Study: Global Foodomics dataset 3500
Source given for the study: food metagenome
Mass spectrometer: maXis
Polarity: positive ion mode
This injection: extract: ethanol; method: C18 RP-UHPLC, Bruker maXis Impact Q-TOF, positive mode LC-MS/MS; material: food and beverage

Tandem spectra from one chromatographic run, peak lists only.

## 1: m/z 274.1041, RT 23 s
84.0447	54
172.0755	51
200.0706	240
201.0732	31
214.0864	37
215.0941	999
216.0972	117
274.1072	273

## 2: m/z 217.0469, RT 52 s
130.0648	36
131.0724	23
137.0592	33
144.0804	27
154.0644	80
155.0650	25
158.0615	83
160.0717	21
161.0477	28
172.0752	29
182.0554	22
184.0744	23
200.0700	181
201.0780	999
202.0815	171

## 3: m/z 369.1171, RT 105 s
117.0331	122
121.0292	54
127.0385	52
145.0290	420
146.0315	71
149.0603	71
177.0537	999
178.0559	79
192.0896	121
238.0934	65
367.0989	70

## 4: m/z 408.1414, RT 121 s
127.0353	27
135.0297	52
138.0643	48
144.0373	174
149.0827	61
151.1030	27
153.0428	91
166.0454	253
175.0488	123
194.0815	119
195.0585	74
195.0882	410
196.0483	67
196.0898	47
201.0742	43
204.0624	226
210.0754	87
215.0642	24
216.0610	26
217.0691	532
218.0744	31
223.0668	143
232.0724	921
232.2935	38
233.0342	45
233.0733	29
235.0773	87
237.0239	24
241.0769	999
243.0738	35
251.0439	40
255.0377	42
269.0527	78
273.0512	118
287.0656	119
320.1061	289

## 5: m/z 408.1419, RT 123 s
122.0438	45
127.0350	36
135.0311	37
138.0655	76
144.0369	177
149.0826	61
151.0974	21
153.0424	155
166.0451	246
175.0504	133
187.0446	29
194.0789	107
195.0562	67
195.0875	321
196.0497	47
201.0701	72
204.0614	246
210.0762	106
214.0627	42
217.0698	515
218.0738	32
223.0667	157
225.0610	23
232.0719	999
233.0343	22
235.0790	104
237.0318	30
241.0770	977
242.0792	47
243.0724	24
251.0440	58
255.0365	31
269.0558	118
273.0525	92
287.0657	120
320.1069	319

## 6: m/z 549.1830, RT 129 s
135.0449	27
138.0677	47
163.0391	256
164.0435	21
195.0878	999
196.0896	101

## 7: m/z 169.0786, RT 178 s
84.9608	30
115.0528	215
141.0538	35
142.0656	82
169.0760	999

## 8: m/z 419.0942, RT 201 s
120.0814	149
135.0423	48
147.0403	47
153.0609	47
162.0934	46
163.0391	49
166.0856	99
183.1478	87
195.0866	90
203.0698	49
208.0980	49
211.1436	999
212.1473	106
272.0949	47
291.1396	49
293.0638	72
416.1694	64
416.2041	82
417.1669	85
417.2143	59
419.0951	237

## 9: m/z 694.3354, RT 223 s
86.0986	61
110.0703	241
127.0405	33
151.0389	48
156.0761	972
157.0795	86
159.0919	433
160.0957	41
163.0380	102
195.0818	35
240.0977	214
267.1180	36
324.1392	46
325.1349	139
325.1881	61
342.1559	257
343.1609	132
353.1842	187
354.1843	45
371.1123	35
403.2095	53
431.2005	42
455.2385	51
456.2417	52
505.2438	41
511.2642	39
539.2564	56
649.3310	36
677.2521	35
691.2620	55
691.3300	80
692.2427	62
692.3391	59
694.3279	999

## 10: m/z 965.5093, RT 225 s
127.0393	37
145.0492	86
163.0568	54
177.0549	55
189.0521	40
229.1214	88
239.1795	93
285.1846	999
286.1879	193
303.1969	381
304.1955	69
325.1106	40
429.2185	45
963.3448	40

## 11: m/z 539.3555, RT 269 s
86.0972	999
87.1007	41
111.0465	23
120.0808	21
131.1188	67
155.0816	80
183.0789	80
199.1811	210
200.1819	33
227.1758	153
244.2000	28
259.1480	23
268.1667	287
269.1703	48
296.1612	758
297.1667	121
381.2497	688
382.2549	118
383.2542	32
409.2455	699
410.2492	186
411.2506	21
522.3322	47
523.3301	25
536.2471	29
536.2880	23
537.1522	20
537.1996	30

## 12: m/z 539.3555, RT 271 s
86.0972	999
87.0994	74
131.1179	38
136.0789	33
155.0827	118
163.0367	48
178.0786	29
183.0766	85
199.1808	217
201.0927	31
226.1160	34
227.1761	97
246.1130	28
251.1112	37
259.1053	35
268.1649	121
269.1692	30
296.1595	444
297.1630	113
298.1608	30
365.1135	32
381.2512	290
382.2591	58
409.2469	348
410.2432	77
522.3189	26
536.2167	67
537.1548	43
537.2075	49
537.2543	61

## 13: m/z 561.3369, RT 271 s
84.0444	32
86.0977	43
136.0744	30
177.0626	36
197.1245	40
233.1241	41
256.1299	34
289.1487	37
295.1700	58
313.1124	32
318.1828	37
379.2731	30
403.2320	35
459.1911	31
461.1617	31
558.1650	45
558.2238	56
558.2842	68
559.1865	69
559.2656	66
559.3204	31
561.3368	999

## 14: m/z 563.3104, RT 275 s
120.0810	48
136.0762	55
145.1025	30
147.0742	44
151.1219	32
176.0811	29
179.1147	39
183.1504	32
207.1123	222
211.1453	33
227.1016	50
233.1276	56
244.1273	198
245.1118	66
261.1234	45
269.1673	28
284.0997	28
293.2093	28
295.1656	55
297.1173	28
299.1691	35
357.2098	55
392.2165	49
560.2452	49
560.3054	47
561.2228	57
561.2532	68
561.3369	999

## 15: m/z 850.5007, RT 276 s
233.1224	43
297.1199	506
298.1223	90
382.2072	292
383.2148	85
410.2031	759
411.2046	141
412.2175	60
495.2926	138
523.2886	999
524.2897	344
525.2896	62
622.2481	45
636.3717	436
637.3743	209
735.4404	160
736.4446	94
847.2225	43
847.2786	49
847.3568	54
847.4606	44
848.3087	72
848.3450	84

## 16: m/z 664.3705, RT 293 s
86.0972	431
116.0719	158
185.1645	92
197.1274	30
199.1803	110
213.1613	50
215.1389	160
225.1230	59
227.1742	26
310.2122	249
311.2147	48
338.2071	862
339.2092	138
423.2969	523
424.2990	115
451.2914	999
452.2942	209
522.3665	67
550.3578	234
551.3634	62

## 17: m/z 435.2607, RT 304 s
116.0713	44
151.1234	363
152.1231	32
179.1185	122
207.1131	999
208.1143	155
222.1124	40
229.1539	63
292.2017	79
335.1936	147
336.2028	32
435.2647	29

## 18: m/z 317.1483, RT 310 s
107.0499	103
134.0599	138
201.0896	57
203.0816	999
204.0841	149
223.1131	51
229.0952	54
255.0963	54
269.0766	57
317.1496	434

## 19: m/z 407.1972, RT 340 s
91.0537	35
123.0432	65
137.0743	27
147.0422	27
243.0921	28
243.1494	999
244.1513	121
407.1954	177

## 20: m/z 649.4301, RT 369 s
157.1326	43
207.1479	260
235.1443	520
236.1461	79
306.2165	390
307.2146	60
334.2124	323
335.2199	88
377.2537	125
378.2594	79
405.2489	999
406.2521	278
407.2574	62
518.3329	243
519.3384	121
649.4225	53

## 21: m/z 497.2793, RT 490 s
441.2167	185
497.2801	999

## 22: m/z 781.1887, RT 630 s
215.9995	47
781.1893	999

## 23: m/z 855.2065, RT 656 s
295.8968	44
855.2057	999

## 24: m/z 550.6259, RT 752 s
195.9697	31
296.2947	47
550.6293	999

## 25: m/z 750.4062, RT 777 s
220.9524	75
237.9777	106
295.8973	53
317.8760	52
368.9445	57
709.3802	999
710.3832	511
711.3788	570
712.3828	177

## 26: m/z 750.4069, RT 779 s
195.9702	27
295.8925	31
317.8756	48
709.3805	999
710.3833	517
711.3809	416
712.3788	127
713.3793	55
747.5751	21

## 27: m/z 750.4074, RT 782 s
694.3594	22
709.3795	999
710.3842	570
711.3817	554
712.3788	200
713.3818	27

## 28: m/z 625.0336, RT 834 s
393.9697	23
475.9924	26
477.9887	41
540.0069	116
558.0167	41
622.0287	999
623.0325	171

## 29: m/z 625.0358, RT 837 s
393.9714	22
455.9864	21
475.9933	23
477.9889	42
540.0054	111
558.0164	42
622.0287	999
623.0316	179

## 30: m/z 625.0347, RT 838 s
393.9701	28
455.9864	21
475.9930	24
477.9886	40
540.0054	114
558.0159	37
622.0284	999
623.0318	172
